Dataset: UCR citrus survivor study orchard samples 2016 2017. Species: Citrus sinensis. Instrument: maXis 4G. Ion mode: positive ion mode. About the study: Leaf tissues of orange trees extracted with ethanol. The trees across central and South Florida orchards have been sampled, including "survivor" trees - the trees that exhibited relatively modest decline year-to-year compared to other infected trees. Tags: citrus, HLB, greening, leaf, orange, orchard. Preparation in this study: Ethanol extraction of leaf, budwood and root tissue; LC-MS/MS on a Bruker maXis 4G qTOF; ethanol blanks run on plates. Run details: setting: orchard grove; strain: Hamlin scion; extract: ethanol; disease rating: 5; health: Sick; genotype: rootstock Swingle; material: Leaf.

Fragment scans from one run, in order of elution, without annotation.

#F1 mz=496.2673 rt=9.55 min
main peaks, over 20%	488.2646; 487.7655; 487.2665; 335.1898
other peaks, up to 20%	496.2655; 487.7127; 479.3871; 453.1469; 448.6517; 441.3184; 416.8425; 338.2082; 337.2037; 333.1762; 319.9184; 317.1764; 295.0836; 260.2073; 259.2137; 231.0967; 226.9398; 139.0390

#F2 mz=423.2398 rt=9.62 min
main peaks, over 20%	423.2422; 367.1808; 349.1645
other peaks, up to 20%	414.6833; 414.2288; 412.9381; 405.3285; 382.2011; 375.8881; 374.6996; 335.7052; 322.0790; 293.0656; 290.9045; 271.0652; 224.0919; 220.0517; 201.0855; 149.0235; 119.0904; 109.0991; 96.9218

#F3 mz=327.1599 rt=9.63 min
main peaks, over 20%	327.1632; 325.2711
other peaks, up to 20%	319.0360; 309.3842; 306.1543; 285.1132; 271.0940; 261.0588; 259.0924; 258.9800; 241.0354; 240.0745; 239.0742; 229.0912; 229.0526; 222.8666; 218.0545; 212.0729; 183.0849; 169.0651; 166.9100; 81.0685

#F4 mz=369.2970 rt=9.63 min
main peaks, over 20%	369.3004
other peaks, up to 20%	363.2609; 354.8907; 354.8452; 353.9079; 349.2702; 346.0562; 338.8997; 329.6826; 320.8908; 317.1692; 308.0433; 296.8745; 274.0624; 272.1552; 258.9096; 257.0122; 248.9397; 246.2892; 244.1187; 220.9331; 194.9480

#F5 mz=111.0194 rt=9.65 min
main peaks, over 20%	106.0164; 97.0092
other peaks, up to 20%	111.0207; 97.0292; 96.0106; 93.0019; 88.0251; 88.0050; 87.0035; 77.9991

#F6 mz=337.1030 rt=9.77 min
main peaks, over 20%	337.1041
other peaks, up to 20%	335.1527; 330.9227; 325.1296; 316.3854; 315.7942; 314.8747; 313.8501; 312.1924; 295.8954; 292.8480; 282.2163; 277.8610; 258.0874; 230.8899; 205.0050; 201.0651; 184.7773; 182.9977; 165.0601; 99.9852; 76.9551

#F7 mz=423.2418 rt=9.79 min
main peaks, over 20%	423.2385; 408.8629; 349.1731; 335.1898; 288.9244; 273.0952
other peaks, up to 20%	406.2106; 404.8768; 402.8740; 382.1975; 379.8376; 367.1695; 367.0323; 338.9018; 332.1482; 331.1556; 330.9543; 317.1715; 285.0990; 284.1262; 207.1721; 189.1170

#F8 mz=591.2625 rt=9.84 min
main peaks, over 20%	591.2596
other peaks, up to 20%	589.2369; 534.5521; 532.2474; 531.2469; 531.2144; 531.1757; 530.4274; 530.2246; 518.2258; 501.1992; 488.2552; 487.2500; 474.2334; 461.8358; 459.2525; 457.2091; 445.2311; 431.2179; 430.1933; 361.2943; 290.0590

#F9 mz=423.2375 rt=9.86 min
main peaks, over 20%	423.2406; 374.2027; 335.1926
other peaks, up to 20%	394.2369; 383.1879; 382.2056; 367.1862; 329.8553; 325.3790; 288.9232; 287.1255; 285.1051; 284.1280; 272.8293; 269.1040; 217.0649; 213.0768; 177.1657; 169.0566; 139.0033; 123.1174; 120.0837

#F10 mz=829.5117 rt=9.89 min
main peaks, over 20%	829.5059
other peaks, up to 20%	826.4776; 825.4832; 752.6623; 737.0057; 731.4384; 718.2311; 691.2710; 684.6765; 674.4514; 587.5065; 551.2914; 539.7638; 530.4323; 519.2891; 507.3974; 491.9119; 456.8107; 448.7975; 314.2915; 291.1741; 189.0873

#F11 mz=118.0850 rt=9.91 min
main peaks, over 20%	118.0859
other peaks, up to 20%	94.9436

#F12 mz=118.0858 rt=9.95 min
main peaks, over 20%	118.0834
other peaks, up to 20%	110.9470; 76.9293

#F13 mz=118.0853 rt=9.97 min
main peaks, over 20%	118.0843
other peaks, up to 20%	94.9433

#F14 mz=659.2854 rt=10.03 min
main peaks, over 20%	659.2889
other peaks, up to 20%	656.4021; 639.3228; 597.7829; 583.2504; 573.2435; 552.7463; 543.7593; 537.7777; 532.0530; 531.2794; 512.4709; 504.2993; 489.8673; 486.7771; 423.2657; 419.8869; 377.2339; 354.8927; 337.1158; 245.0771; 116.0627

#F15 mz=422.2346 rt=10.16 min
main peaks, over 20%	422.2328; 365.1592; 347.1492
other peaks, up to 20%	383.1710; 379.9331; 378.8468; 358.0248; 335.2525; 335.1919; 317.1779; 314.2054; 243.0966; 240.9276; 239.9361; 229.0750; 220.1026; 215.1839; 193.0282; 189.1632; 164.1497; 102.9700; 97.0252

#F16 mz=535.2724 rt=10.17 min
main peaks, over 20%	535.2711
other peaks, up to 20%	507.2951; 506.2307; 489.4771; 474.2354; 463.2888; 448.2218; 447.2190; 435.2573; 434.2317; 433.2132; 420.2318; 419.2192; 405.2094; 371.1406; 365.1916; 333.0294; 297.8945; 281.1063; 272.9191; 252.1836; 96.9904

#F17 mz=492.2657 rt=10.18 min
main peaks, over 20%	492.2625; 373.1509
other peaks, up to 20%	451.3552; 448.9303; 448.3524; 401.2438; 365.1682; 349.1686; 345.3583; 316.2753; 305.1164; 287.1234; 233.0527; 232.9375; 227.0599; 192.0901; 187.0454; 183.0679; 162.9075; 127.0397; 91.0389; 85.0277

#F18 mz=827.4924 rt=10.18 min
main peaks, over 20%	827.4951
other peaks, up to 20%	825.9732; 793.4539; 743.8889; 731.6545; 700.4170; 662.3744; 605.8702; 549.2704; 549.2379; 532.2816; 519.2863; 481.0093; 480.3391; 456.9240; 328.1308; 314.6957; 248.2102; 178.1664; 156.9970; 142.0775; 121.1054

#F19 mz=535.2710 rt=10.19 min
main peaks, over 20%	535.2689
other peaks, up to 20%	507.2777; 490.3255; 487.0860; 448.2274; 448.0998; 447.2589; 447.2160; 436.2544; 435.2566; 434.2346; 433.2312; 433.2010; 422.7315; 420.2315; 406.2086; 392.8950; 389.1591; 371.0992; 365.1976; 336.8776; 225.0482

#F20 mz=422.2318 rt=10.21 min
main peaks, over 20%	422.2314; 365.1648; 347.1591
other peaks, up to 20%	400.2674; 392.8455; 390.6743; 361.2827; 352.9384; 351.8333; 350.0571; 332.2211; 317.1721; 297.1107; 294.9607; 257.2244; 223.1225; 191.1806; 166.8540; 159.0394; 149.1351; 97.0258; 79.0527

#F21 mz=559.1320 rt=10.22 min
main peaks, over 20%	559.1337
other peaks, up to 20%	556.0512; 535.7104; 523.7158; 520.2869; 515.1887; 511.4002; 510.6873; 493.7687; 492.9716; 464.6718; 411.3760; 390.3523; 385.9305; 373.1024; 341.2068; 231.0966; 222.9116; 181.1257; 179.1319; 163.0110; 87.0446

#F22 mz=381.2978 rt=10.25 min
main peaks, over 20%	381.2936; 378.7874
other peaks, up to 20%	379.2950; 369.1084; 364.2690; 360.2467; 354.0264; 349.7885; 341.1861; 340.0505; 295.2017; 271.8937; 231.1522; 225.0500; 214.9601; 208.1377; 174.9878; 172.0199; 140.9968; 128.9866; 101.0551; 90.0170

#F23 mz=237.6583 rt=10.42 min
main peaks, over 20%	226.1508; 217.1431; 208.1405; 149.0114; 130.9992; 95.0846
other peaks, up to 20%	236.1230; 216.0085; 209.1393; 190.0327; 187.0052; 185.0363; 177.0944; 167.0220; 137.0963; 132.9323; 132.0041; 130.9801; 123.1187; 97.9663; 97.0934; 82.9745

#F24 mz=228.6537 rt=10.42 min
main peaks, over 20%	226.1359; 217.1443; 214.0741; 213.0534; 201.0902; 187.0738; 187.0389; 186.9567; 185.0297; 175.0431; 175.0050; 173.0963; 173.0558; 172.1152; 167.0210; 159.0497; 155.0847; 147.0736; 132.0556; 131.0539; 111.1156
other peaks, up to 20%	204.9668

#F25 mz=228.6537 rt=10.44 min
main peaks, over 20%	226.2677; 226.1508; 222.9972; 222.1425; 214.0618; 213.0548; 212.0805; 205.9799; 204.9682; 204.9073; 201.0926; 201.0534; 187.0129; 175.0326; 169.0775; 164.0778; 149.0149; 145.9589; 119.9736; 114.0302; 109.0755; 92.9859

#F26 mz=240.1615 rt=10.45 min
main peaks, over 20%	226.1501; 217.1440; 167.0222; 149.0135; 131.0007
other peaks, up to 20%	227.1537; 221.1668; 215.9848; 215.8831; 208.1318; 201.0817; 198.2203; 193.1890; 174.9032; 172.1272; 112.9885; 111.1178; 109.1007; 98.9762; 97.1074; 96.0886; 95.0824

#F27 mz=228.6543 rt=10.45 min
main peaks, over 20%	227.1415; 226.1516; 224.1486; 217.1546; 214.0569; 213.1351; 213.0586; 211.0566; 197.0562; 186.9789; 185.0545; 182.0153; 175.0367; 169.0679; 163.9842; 162.0998; 155.0805; 147.0428; 131.0503; 119.9733; 118.0015; 98.9761

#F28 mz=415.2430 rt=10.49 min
main peaks, over 20%	407.7395; 407.2389; 406.7415; 406.2367; 373.2000; 335.1895; 317.1791; 158.9990
other peaks, up to 20%	373.7223; 353.1916; 351.1813; 334.1959; 331.1725; 302.8589; 261.1144; 260.2189; 252.8882; 235.0909; 234.1048; 177.0631; 149.1244; 119.0808

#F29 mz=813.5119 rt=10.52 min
main peaks, over 20%	813.5116
other peaks, up to 20%	811.5034; 651.4539; 613.4699; 612.4728; 535.3290; 535.2888; 520.3008; 519.2972; 431.2272; 395.0121; 354.0933; 335.2634; 333.2422; 299.1562; 243.0809; 241.2188; 206.9295; 157.1017; 146.9858; 145.0528; 117.0741

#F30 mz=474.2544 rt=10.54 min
main peaks, over 20%	474.2568; 317.1714
other peaks, up to 20%	472.2528; 462.8018; 444.1405; 389.0149; 358.6508; 355.0144; 336.1420; 308.1611; 307.1550; 307.0982; 292.2025; 279.1255; 245.0711; 228.0609; 216.9661; 173.1381; 159.9787; 119.0838; 95.0873; 94.0744

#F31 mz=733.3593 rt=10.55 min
main peaks, over 20%	637.3007; 636.2931
other peaks, up to 20%	733.3638; 689.4707; 651.7545; 638.2925; 636.2162; 635.3577; 575.2628; 575.1920; 535.2467; 503.2004; 490.2291; 477.2410; 475.2132; 462.9145; 448.2387; 447.2225; 433.2379; 370.1823; 309.0891; 173.0077

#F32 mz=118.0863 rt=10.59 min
main peaks, over 20%	118.0843
other peaks, up to 20%	114.9512; 86.0293; 76.9329

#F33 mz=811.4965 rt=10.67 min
main peaks, over 20%	811.4990
other peaks, up to 20%	808.5059; 752.6678; 746.5262; 672.6838; 610.4607; 534.2733; 533.2706; 532.4167; 519.2791; 414.7448; 355.1643; 335.2683; 315.1923; 306.2572; 291.1945; 276.2050; 221.1589; 211.0362; 179.0359; 137.0949; 131.0851

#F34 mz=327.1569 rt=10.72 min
main peaks, over 20%	325.3129; 306.0407; 298.1189; 296.3250; 296.1473; 284.9137; 280.8928; 279.9033; 271.0910; 270.9843; 262.8948; 253.0831; 251.9138; 240.0722; 239.0719; 234.9455; 216.9296; 210.0629; 193.8709; 185.0623; 155.1758; 155.0924

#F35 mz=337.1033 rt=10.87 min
main peaks, over 20%	337.1059
other peaks, up to 20%	335.2496; 326.9256; 317.8698; 316.8989; 309.9160; 307.1041; 300.7933; 297.8619; 297.0065; 295.9091; 290.8849; 265.8817; 251.1007; 243.2079; 192.0419; 157.0054; 131.0028; 126.0905; 83.0832

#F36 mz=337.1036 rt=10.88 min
main peaks, over 20%	337.1027
other peaks, up to 20%	335.3058; 335.1201; 329.8891; 321.3082; 313.8699; 299.8515; 254.8605; 210.0499; 184.1052

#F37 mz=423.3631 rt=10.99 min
main peaks, over 20%	423.3636; 137.1301
other peaks, up to 20%	405.3649; 389.6894; 372.7777; 277.1764; 275.8520; 273.2203; 255.2071; 241.9290; 217.1857; 186.9661; 184.8964; 183.1172; 171.1115; 164.1122; 159.1146; 158.9014; 137.1135; 123.1158; 119.0852; 96.0891

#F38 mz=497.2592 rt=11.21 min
main peaks, over 20%	339.1530; 337.1494; 335.2613; 335.1519; 332.1532; 225.0433; 189.0080; 85.0272
other peaks, up to 20%	494.5648; 416.2260; 336.1607; 243.0454; 229.0546; 227.0581; 211.0304; 198.9964; 185.0103; 145.0478; 127.0370; 95.0827; 93.0694; 91.0402

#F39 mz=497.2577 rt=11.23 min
main peaks, over 20%	337.1432; 336.1583; 335.2561; 335.1509; 332.1560; 225.0447; 201.1622; 169.0047; 157.0067; 127.0412; 91.0423; 85.0273
other peaks, up to 20%	443.2826; 281.0980; 279.0804; 243.0636; 203.0182; 199.0253; 199.0029; 191.0010; 189.0038; 123.1157

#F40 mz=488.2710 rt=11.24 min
main peaks, over 20%	488.2724; 335.1890; 317.1779
other peaks, up to 20%	416.4348; 381.0760; 358.1482; 349.1647; 336.2704; 336.2121; 336.1778; 304.0508; 300.0548; 270.0936; 268.1323; 250.1681; 236.9915; 219.0174; 161.0560; 159.1168; 155.1164; 129.0630; 83.0829

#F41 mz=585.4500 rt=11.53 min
main peaks, over 20%	585.4571
other peaks, up to 20%	582.3483; 582.3132; 355.2184; 335.2412; 333.2480; 321.2360; 307.2240; 299.2372; 281.2994; 213.1667; 190.1715; 184.8849; 179.1390; 173.1331; 149.1308; 135.1061; 131.0810; 119.0874; 115.0752; 111.0775; 93.0675

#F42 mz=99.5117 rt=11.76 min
main peaks, over 20%	97.0963; 97.0090; 88.0040

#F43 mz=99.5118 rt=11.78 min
main peaks, over 20%	99.5111; 97.0101

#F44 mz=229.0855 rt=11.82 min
main peaks, over 20%	229.0826
other peaks, up to 20%	214.0594; 213.0627; 204.9976; 201.0940; 200.9707; 187.0385; 181.9730; 175.0418; 162.9068; 159.0441; 157.0662; 156.0793; 147.0417; 146.9624; 146.9376; 142.9870; 142.0672; 138.9761; 131.0814; 119.9739; 119.0757

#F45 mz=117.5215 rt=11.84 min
main peaks, over 20%	104.0191; 76.9351

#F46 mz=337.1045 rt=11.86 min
main peaks, over 20%	337.1025
other peaks, up to 20%	331.8816; 324.8814; 316.8364; 313.8753; 312.8768; 308.8936; 300.8803; 299.2992; 290.8564; 243.8809; 202.8743; 190.9061; 121.1004; 97.0981

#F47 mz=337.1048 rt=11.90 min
main peaks, over 20%	335.2547; 292.8741; 279.0822; 264.1427; 222.8489; 180.9208; 148.0483

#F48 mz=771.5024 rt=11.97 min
main peaks, over 20%	771.5036
other peaks, up to 20%	769.5010; 767.5355; 747.9122; 737.7628; 727.5580; 666.6856; 645.0732; 643.5347; 571.4636; 521.3189; 521.2938; 510.4685; 493.2685; 491.2632; 407.8592; 383.7438; 256.0270; 233.1975; 214.0284; 195.0013; 95.0828

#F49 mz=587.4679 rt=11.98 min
main peaks, over 20%	587.4658; 305.2148; 133.1026
other peaks, up to 20%	585.5137; 569.4389; 568.3105; 538.6328; 520.8471; 477.3174; 473.2792; 448.7272; 447.2361; 434.6879; 430.8669; 352.8090; 339.2878; 337.2811; 215.1755; 177.1128; 135.1156; 129.0954; 121.0992

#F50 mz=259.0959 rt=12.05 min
main peaks, over 20%	257.1625; 245.0854; 243.0667; 238.8868; 236.1785; 234.9062; 232.1027; 230.0688; 229.0541; 227.0656; 227.0323; 217.0517; 207.8815; 202.0891; 201.0522; 200.9950; 192.8672; 189.0513; 187.0842; 185.8833; 172.0721; 146.0343

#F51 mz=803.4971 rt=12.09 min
main peaks, over 20%	803.4954; 800.5283; 799.5251
other peaks, up to 20%	801.5304; 799.3262; 521.2968; 520.2978; 519.2990; 498.3200; 497.3121; 336.2625; 336.1609; 335.2551; 335.1480; 332.1552; 287.1245; 213.0414; 135.1157

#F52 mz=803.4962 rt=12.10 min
main peaks, over 20%	800.5302; 799.5227
other peaks, up to 20%	803.4959; 801.5309; 799.4229; 522.3006; 521.3033; 520.2958; 520.2531; 519.2834; 498.3139; 497.3125; 411.1841; 407.1763; 335.2580; 335.1511; 332.1533; 315.0844; 285.0634; 225.0421; 135.1152; 103.0389

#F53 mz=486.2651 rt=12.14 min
main peaks, over 20%	447.4574; 359.1396; 358.1447; 335.1501; 310.1003; 188.9706; 85.0261
other peaks, up to 20%	486.2653; 475.2124; 357.6610; 332.1695; 325.1278; 263.0735; 219.0415; 216.0385; 215.0249; 213.0117; 208.9778; 198.9994; 190.9660; 189.0049; 127.0380

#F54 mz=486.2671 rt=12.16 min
main peaks, over 20%	486.2732; 359.1446; 358.1488; 313.2697; 310.0963; 99.0440; 91.0369
other peaks, up to 20%	477.1830; 357.1236; 337.1481; 336.1521; 335.2565; 335.1465; 324.1070; 310.0687; 308.1779; 225.0452; 223.0963; 200.0293; 189.0056; 179.0052; 171.0553

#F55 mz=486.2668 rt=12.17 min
main peaks, over 20%	486.2686; 368.1416; 359.1443; 358.1443; 336.1593; 335.1505; 323.1101; 311.1148; 310.0993; 218.9792; 174.9909; 166.9948; 153.0256; 127.0067; 85.0299
other peaks, up to 20%	367.2057; 334.1273; 228.0344; 191.9781; 169.0126; 157.9750; 149.1311

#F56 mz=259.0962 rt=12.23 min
main peaks, over 20%	259.0931; 229.0495; 227.0712
other peaks, up to 20%	254.8989; 253.9044; 252.9163; 243.8804; 243.0634; 231.8978; 228.8910; 222.8787; 218.1104; 217.0602; 215.8769; 211.9298; 203.0981; 187.0352; 175.1311; 171.1275; 117.9621; 107.9646; 90.9742

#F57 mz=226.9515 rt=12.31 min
main peaks, over 20%	202.9949; 186.9776; 184.9880; 184.2089; 184.0523; 182.9583; 179.9820; 167.1448; 163.9708; 161.9707; 158.9468; 158.1011; 145.1006; 143.9561; 143.0934; 140.9964; 119.9735; 118.9613; 117.9784; 116.9733; 113.0781; 90.9757

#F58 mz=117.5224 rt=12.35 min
main peaks, over 20%	94.9419; 76.9302

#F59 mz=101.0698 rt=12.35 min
main peaks, over 20%	101.0701
other peaks, up to 20%	97.0120

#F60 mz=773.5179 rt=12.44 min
main peaks, over 20%	773.5175
other peaks, up to 20%	771.5347; 769.4471; 655.2664; 649.4441; 643.5458; 638.4074; 621.7654; 613.3360; 597.4810; 591.4764; 521.3153; 495.2838; 487.3481; 473.4584; 424.9049; 335.2494; 311.2547; 243.0813; 195.0073; 101.0637; 95.0684
